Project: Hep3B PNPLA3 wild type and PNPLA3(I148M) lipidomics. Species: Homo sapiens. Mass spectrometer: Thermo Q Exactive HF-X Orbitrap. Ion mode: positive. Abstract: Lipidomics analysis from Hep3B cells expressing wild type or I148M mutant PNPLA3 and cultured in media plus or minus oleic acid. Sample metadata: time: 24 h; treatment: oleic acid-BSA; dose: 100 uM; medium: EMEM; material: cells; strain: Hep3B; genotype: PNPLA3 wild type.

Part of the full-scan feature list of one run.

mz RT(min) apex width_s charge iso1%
627.5344 10.43 7.6e6 6 1 45
214.4599 10.43 9.0e5 8 - -
647.6453 10.43 8.9e5 12 - -
820.5167 10.43 7.7e5 9 - -
676.4909 10.43 6.5e5 15 - -
589.5190 10.43 5.8e5 6 - -
719.6465 10.43 5.8e5 17 - -
887.5628 10.45 3.1e6 7 1 49
755.5569 10.45 3.0e6 8 - -
734.5677 10.45 9.9e5 12 1 70
1679.1291 10.45 8.1e5 6 1 88
341.1238 10.45 8.0e5 10 - -
928.5910 10.46 8.6e5 9 - -
337.4694 10.46 8.4e5 11 - -
821.5953 10.46 6.3e5 8 - -
799.1376 10.46 5.9e5 7 - -
750.5657 10.48 2.3e6 11 1 48
813.4974 10.48 2.0e6 11 1 47
1582.1125 10.48 1.6e6 10 1 38
868.6072 10.48 1.6e6 6 1 43
1531.0950 10.48 1.2e6 10 1 109
1555.0926 10.48 1.2e6 12 1 87
415.3202 10.48 6.3e5 8 - -
603.5344 10.49 5.1e6 9 1 48
1550.0902 10.49 2.4e6 6 1 86
1572.0694 10.49 2.2e6 6 1 102
265.2525 10.49 1.7e6 10 - -
739.5283 10.49 1.3e6 6 - -
1519.0942 10.49 1.2e6 8 1 98
848.5999 10.49 1.2e6 10 - -
790.5376 10.49 1.2e6 12 1 58
740.5588 10.49 1.1e6 8 - -
1493.0790 10.49 7.6e5 10 - -
247.2419 10.49 7.2e5 6 - -
786.0914 10.49 5.9e5 8 - -
610.1853 10.49 5.5e5 4 - -
759.5525 10.51 1.0e6 8 - -
1516.0660 10.51 9.0e5 7 - -
1505.0792 10.51 8.4e5 10 1 92
1534.1281 10.51 6.5e5 5 - -
836.5904 10.51 6.1e5 9 - -
786.5281 10.52 6.2e6 9 - -
690.5412 10.52 1.7e6 15 - -
748.5112 10.52 1.5e6 14 - -
873.5493 10.52 1.3e6 5 - -
339.4020 10.52 6.5e5 10 - -
890.5748 10.54 4.2e6 6 1 56
613.5193 10.54 3.2e6 6 1 48
730.5769 10.54 5.8e5 6 - -
1500.0978 10.55 3.0e6 6 1 97
707.5844 10.58 3.4e6 10 - -
703.4600 10.58 2.4e6 10 - -
703.5184 10.59 6.6e6 12 - -
1459.1207 10.59 1.5e6 10 - -
1076.8411 10.59 1.3e6 7 1 103
703.2527 10.59 1.1e6 10 - -
703.4811 10.61 3.3e6 12 1 43
787.5288 10.61 3.0e6 14 1 31
1428.1217 10.61 2.9e6 5 1 118
710.0811 10.61 2.1e6 10 - -
703.2159 10.61 1.6e6 11 - -
1467.1029 10.61 1.4e6 7 1 118
703.4201 10.61 1.4e6 11 - -
714.5623 10.61 8.6e5 10 - -
742.5621 10.63 7.4e6 7 1 43
1445.1275 10.63 5.3e6 6 1 68
698.1467 10.63 5.3e6 10 - -
709.0662 10.63 5.1e6 10 - -
703.9146 10.63 2.3e6 12 1 47
723.0488 10.63 1.7e6 8 - -
214.4601 10.63 1.7e6 5 - -
1066.3510 10.63 1.4e6 7 2 74
391.7774 10.63 1.0e6 12 - -
384.3256 10.63 7.2e5 5 - -
741.5283 10.64 6.0e6 14 1 30
376.3952 10.64 4.0e6 4 - -
685.5668 10.64 3.9e6 10 1 39
811.5303 10.64 3.3e6 11 - -
569.5421 10.64 3.1e6 7 - -
699.1407 10.64 3.0e6 7 - -
1077.3412 10.64 1.9e6 6 2 69
709.5830 10.64 1.4e6 13 - -
1433.1067 10.64 1.0e6 7 1 65
1074.3357 10.64 9.7e5 4 - -
700.1353 10.64 6.7e5 3 - -
302.7924 10.64 5.8e5 39 - -
667.6141 10.65 5.3e6 15 1 47
661.5291 10.65 3.9e6 5 1 30
563.5044 10.65 2.0e6 8 1 58
702.5075 10.65 1.1e6 20 - -
1460.1225 10.65 1.1e6 5 - -
715.5098 10.65 9.3e5 14 - -
1509.1370 10.67 6.0e6 8 1 93
778.5357 10.67 3.3e6 13 1 56
729.6624 10.67 3.0e6 5 1 39
745.6558 10.67 2.4e6 4 - -
274.2737 10.67 1.9e6 8 - -
558.4853 10.67 1.8e6 5 1 53
756.5942 10.67 9.3e5 11 - -
793.5433 10.67 8.6e5 7 - -
665.6558 10.68 6.9e6 8 1 36
702.6521 10.68 3.7e6 10 - -
844.5260 10.68 2.6e6 8 1 53
1588.1291 10.68 1.3e6 4 - -
1562.1197 10.68 1.1e6 4 - -
850.6046 10.68 1.1e6 4 - -
201.6386 10.68 9.5e5 11 - -
1612.1318 10.70 6.3e6 5 1 89
806.4807 10.70 3.8e6 11 - -
806.4981 10.70 3.3e6 8 - -
908.6167 10.70 2.3e6 9 1 47
1409.1062 10.71 3.4e6 9 1 81
776.5822 10.71 2.9e6 12 1 61
201.6436 10.71 9.0e5 9 - -
594.4856 10.71 7.9e5 8 - -
771.5725 10.73 6.9e6 14 1 29
798.5292 10.73 3.1e6 11 1 48
799.9146 10.73 2.7e6 10 - -
1638.1456 10.73 1.6e6 8 1 117
814.3228 10.73 1.4e6 9 - -
1462.0839 10.73 7.9e5 4 - -
760.6286 10.74 5.7e6 8 1 46
818.5899 10.74 2.7e6 11 1 39
214.4562 10.74 2.5e6 14 - -
807.4839 10.74 2.1e6 8 - -
723.6002 10.74 1.7e6 13 - -
800.9064 10.74 1.1e6 8 - -
688.6355 10.74 7.2e5 6 - -
365.3048 10.76 1.7e6 11 - -
737.6400 10.77 7.8e6 7 - -
701.0832 10.77 5.2e6 10 - -
712.0547 10.77 5.0e6 9 - -
707.5997 10.77 4.8e6 7 1 44
744.4960 10.77 4.7e6 10 - -
706.2018 10.77 1.5e6 6 - -
227.0701 10.77 1.1e6 36 - -
732.8152 10.77 1.0e6 4 - -
858.5984 10.79 2.7e6 6 1 46
712.5452 10.79 2.0e6 6 - -
836.5975 10.79 1.9e6 9 - -
805.6202 10.79 7.4e5 4 - -
722.5524 10.80 5.0e6 8 1 42
713.0731 10.80 2.2e6 10 - -
702.0730 10.80 2.1e6 10 - -
839.6503 10.80 1.2e6 7 - -
825.6087 10.80 1.2e6 7 - -
1444.1764 10.80 1.0e6 6 - -
870.5420 10.80 9.4e5 6 - -
706.4795 10.82 4.5e6 10 - -
706.6523 10.82 1.6e6 9 - -
751.5722 10.82 1.3e6 10 - -
745.4974 10.83 1.8e6 8 - -
1488.0991 10.83 1.7e6 10 1 65
770.7363 10.85 1.6e6 6 - -
1468.0936 10.85 1.5e6 7 - -
758.3820 10.85 1.4e6 6 - -
716.5548 10.85 9.5e5 26 - -
1492.0361 10.85 8.4e5 3 - -
786.5026 10.86 6.2e6 7 1 48
1596.0998 10.86 4.0e6 6 1 103
1570.0836 10.86 2.3e6 7 1 115
750.5756 10.86 9.5e5 10 - -
682.5606 10.88 6.2e6 7 1 54
520.5087 10.88 2.7e6 5 - -
821.5890 10.88 1.6e6 8 - -
665.5995 10.88 1.3e6 3 - -
589.5189 10.88 8.6e5 12 - -
1546.0741 10.89 1.4e6 10 - -
1622.1152 10.89 1.3e6 7 - -
820.5862 10.92 2.5e6 17 - -
1441.0947 10.92 2.5e6 10 - -
653.5478 10.92 1.8e6 6 - -
795.5737 10.93 3.0e6 10 - -
664.4919 10.93 2.9e6 7 - -
797.0735 10.95 2.2e6 5 - -
812.5170 10.96 7.0e6 7 1 39
904.5898 10.96 1.9e6 6 - -
627.5344 10.96 1.9e6 6 - -
726.7968 10.98 6.3e6 8 - -
738.3783 10.98 6.0e6 8 - -
727.7840 10.98 3.5e6 17 - -
732.4327 10.98 2.9e6 18 - -
739.3954 10.98 2.5e6 11 - -
784.0827 10.98 2.2e6 4 - -
771.5127 10.98 1.3e6 10 - -
651.5337 11.01 7.9e6 7 1 40
1572.1009 11.01 5.6e6 5 1 91
1548.0993 11.01 5.2e6 7 1 109
911.5656 11.01 3.5e6 6 - -
732.2055 11.01 1.8e6 7 - -
679.5455 11.01 1.3e6 4 - -
1526.1043 11.02 1.8e6 13 - -
768.5506 11.04 2.3e6 4 - -
732.3897 11.04 2.3e6 16 - -
770.5076 11.04 2.1e6 22 - -
1488.0955 11.04 1.8e6 10 - -
733.9191 11.04 1.4e6 10 - -
678.5434 11.05 3.5e6 9 - -
1494.1269 11.05 1.5e6 11 - -
804.5499 11.06 5.5e6 11 1 60
